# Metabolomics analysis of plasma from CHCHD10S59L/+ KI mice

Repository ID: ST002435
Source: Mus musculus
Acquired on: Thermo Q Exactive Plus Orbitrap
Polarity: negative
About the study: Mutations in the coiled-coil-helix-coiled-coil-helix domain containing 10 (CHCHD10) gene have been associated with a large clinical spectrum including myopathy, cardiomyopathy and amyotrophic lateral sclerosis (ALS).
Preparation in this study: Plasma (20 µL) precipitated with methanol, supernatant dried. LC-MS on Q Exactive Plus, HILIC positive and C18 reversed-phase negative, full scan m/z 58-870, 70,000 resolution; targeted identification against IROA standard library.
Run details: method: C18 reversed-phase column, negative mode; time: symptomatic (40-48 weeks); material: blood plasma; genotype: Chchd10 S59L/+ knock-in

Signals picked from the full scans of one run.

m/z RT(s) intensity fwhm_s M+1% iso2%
117.055 291 8.6e5 5 7 -
261.979 292 2.6e5 4 9 -
159.065 293 3.2e5 7 - -
113.925 293 2.4e5 5 - -
146.960 293 2.1e5 92 - -
235.082 294 7.6e5 4 - -
309.110 294 9.4e5 3 17 3
118.926 294 2.4e5 1 - -
118.926 296 2.6e5 2 - -
328.046 297 3.1e5 4 12 -
128.034 298 4.8e5 83 - -
176.038 298 2.4e5 4 - -
118.926 298 2.6e5 2 - -
118.926 300 2.6e5 4 - -
164.071 301 1.0e6 5 10 -
394.112 301 2.6e5 5 17 -
188.092 301 2.5e5 5 - -
236.093 301 6.9e5 5 13 -
117.055 304 3.6e5 15 7 -
340.104 306 3.4e5 3 31 -
367.945 309 1.7e5 3 - -
277.060 309 4.5e5 3 11 33
118.926 309 2.9e5 12 - -
365.948 309 2.6e5 3 - -
386.006 309 1.8e5 3 16 -
132.867 310 2.1e5 69 - -
158.081 314 2.4e5 4 - -
116.071 314 2.0e5 5 - -
134.874 314 2.1e5 41 - -
136.871 314 2.1e5 61 - -
113.925 315 3.3e5 17 - -
144.922 316 8.0e5 71 - -
187.061 316 7.4e5 3 8 -
407.173 316 1.1e6 3 21 4
429.155 316 7.3e5 3 24 -
116.049 316 5.4e5 4 - -
351.014 316 2.2e5 4 20 50
394.011 316 6.3e5 4 - -
119.034 316 3.9e5 146 - -
261.041 316 3.8e5 4 12 36
117.018 316 3.1e5 15 - -
118.926 316 2.8e5 3 - -
445.129 316 2.0e5 3 27 -
333.041 317 5.5e5 4 16 -
287.044 317 4.5e5 4 14 10
552.096 317 4.1e5 3 27 -
338.947 317 3.4e5 4 19 67
336.950 317 2.9e5 4 - -
357.021 317 1.9e5 4 32 -
358.235 317 2.0e5 3 20 -
113.925 317 3.3e5 21 - -
249.063 317 6.6e5 3 11 -
352.065 318 2.4e5 3 - -
99.925 318 6.4e5 66 - -
118.926 318 2.7e5 3 - -
100.003 320 7.1e5 4 4 -
262.034 320 6.5e5 4 - -
204.981 320 6.2e5 6 9 5
174.828 320 3.5e5 99 - -
150.055 320 2.6e5 4 - -
172.829 323 8.7e5 100 - -
197.807 323 1.9e5 38 - -
301.057 323 8.5e5 3 13 -
118.926 323 2.8e5 3 - -
231.932 324 3.9e5 399 - -
213.004 325 1.9e5 4 - -
261.978 325 3.8e5 9 - -
185.042 325 3.7e5 7 - -
241.921 325 2.0e5 7 - -
168.835 327 1.1e6 116 - -
118.926 327 2.8e5 4 - -
229.119 331 1.9e5 4 - -
118.926 332 2.7e5 14 - -
367.199 333 6.2e5 3 17 -
157.862 333 3.5e5 47 - -
428.112 334 3.5e5 3 22 32
159.859 335 2.3e5 43 - -
125.023 335 1.8e5 32 - -
209.833 336 1.8e5 40 - -
162.838 336 1.8e5 91 - -
205.839 337 5.8e5 40 - -
207.836 337 5.7e5 40 - -
184.061 339 4.3e5 3 7 -
225.088 339 2.1e5 5 14 -
318.029 339 1.9e5 3 16 -
286.091 340 3.9e5 3 11 -
271.015 340 2.1e5 3 - -
176.038 342 8.8e5 5 - -
357.083 344 2.9e5 3 16 -
118.926 344 2.8e5 4 - -
219.845 344 1.8e5 95 - -
99.925 345 6.5e5 6 - -
200.092 347 3.0e5 3 13 -
118.926 347 2.6e5 2 - -
109.065 347 2.5e5 3 - -
153.055 347 2.0e5 3 - -
171.066 347 1.8e5 3 - -
113.925 348 3.3e5 12 - -
212.053 348 2.1e5 4 - -
203.082 349 4.3e5 4 - -
275.104 349 3.1e5 3 15 -
433.123 349 1.8e5 3 29 -
118.926 350 2.6e5 2 - -
189.076 352 2.2e5 4 - -
118.926 352 2.9e5 7 - -
297.157 353 1.8e5 3 13 -
183.027 354 1.8e5 11 - -
116.042 354 2.0e5 11 - -
160.841 354 2.0e5 45 - -
90.932 355 2.0e5 32 - -
168.066 357 1.9e5 6 - -
93.033 357 3.6e5 4 - -
164.035 357 2.3e5 9 - -
118.926 358 2.7e5 1 - -
118.926 359 2.9e5 3 - -
287.017 359 3.2e5 3 - -
187.061 361 2.5e5 5 10 -
135.044 361 2.9e5 4 8 -
163.039 362 3.8e5 4 - -
249.038 362 7.0e5 4 12 -
328.163 362 3.3e5 3 15 -
175.097 362 2.0e5 3 - -
325.974 362 3.1e5 4 - -
118.926 363 2.8e5 7 - -
270.121 363 2.6e5 3 11 -
202.108 363 2.9e5 3 13 -
103.039 367 2.5e5 81 - -
382.101 367 2.0e5 3 19 -
118.926 369 2.7e5 2 - -
118.926 370 2.8e5 5 - -
270.121 372 3.2e5 4 11 -
295.140 373 3.0e5 3 14 -
118.926 375 2.6e5 1 - -
168.066 375 2.4e5 4 - -
131.070 375 2.4e5 4 - -
259.130 376 7.0e5 3 13 -
146.960 376 2.8e5 83 - -
102.956 376 2.2e5 65 - -
117.918 376 2.1e5 94 - -
96.968 376 4.1e5 19 - -
118.926 376 2.8e5 3 - -
207.114 377 2.5e5 4 14 -
229.003 377 1.8e5 39 - -
202.108 377 7.5e5 3 12 -
274.003 377 4.1e5 8 10 -
224.054 377 1.8e5 4 - -
96.968 378 3.8e5 2 - -
167.032 378 7.9e5 52 - -
101.060 379 4.5e5 60 9 -
289.974 379 3.1e5 55 - -
118.926 379 2.7e5 3 - -
226.069 380 1.9e5 4 - -
118.926 381 3.0e5 3 - -
144.045 384 5.4e5 5 - -
224.057 384 2.1e5 3 - -
118.926 384 2.7e5 1 - -
118.926 386 2.7e5 2 - -
169.014 386 3.1e5 3 - -
119.034 387 4.0e5 101 - -
281.112 389 2.8e5 4 - -
134.874 390 2.9e5 153 - -
287.162 390 1.9e5 3 14 -
219.087 390 7.7e5 17 11 -
96.968 391 4.1e5 72 - -
118.926 391 2.6e5 2 - -
285.182 392 2.8e5 3 17 -
227.104 392 1.9e5 5 - -
308.078 394 2.6e5 4 19 -
117.918 394 2.3e5 19 - -
118.926 394 2.8e5 1 - -
144.923 394 8.8e5 73 - -
122.893 394 4.1e5 144 - -
216.041 394 1.8e5 5 - -
226.070 395 1.1e6 4 10 -
215.868 395 7.2e5 113 - -
217.865 395 4.9e5 112 - -
74.023 395 2.1e5 4 - -
288.041 395 1.9e5 5 - -
303.005 395 2.2e5 5 - -
116.071 395 1.8e5 4 - -
244.029 395 2.1e5 5 12 -
337.144 396 6.9e5 3 15 5
118.926 396 2.8e5 2 - -
174.022 397 6.9e5 6 - -
136.871 397 3.4e5 157 - -
118.926 398 2.8e5 3 - -
190.928 399 2.4e5 313 - -
269.067 399 7.3e5 4 13 -
118.926 399 2.8e5 1 - -
118.926 401 2.9e5 2 - -
162.019 402 1.9e5 3 - -
202.108 404 8.9e5 5 11 -
118.926 404 2.7e5 4 - -
139.039 405 2.5e5 25 - -
328.163 406 2.2e5 3 - -
321.149 406 5.5e5 3 16 5
123.031 406 3.6e5 3 - -
122.024 406 2.1e5 7 - -
182.045 406 1.0e6 3 9 -
250.033 406 5.5e5 3 10 -
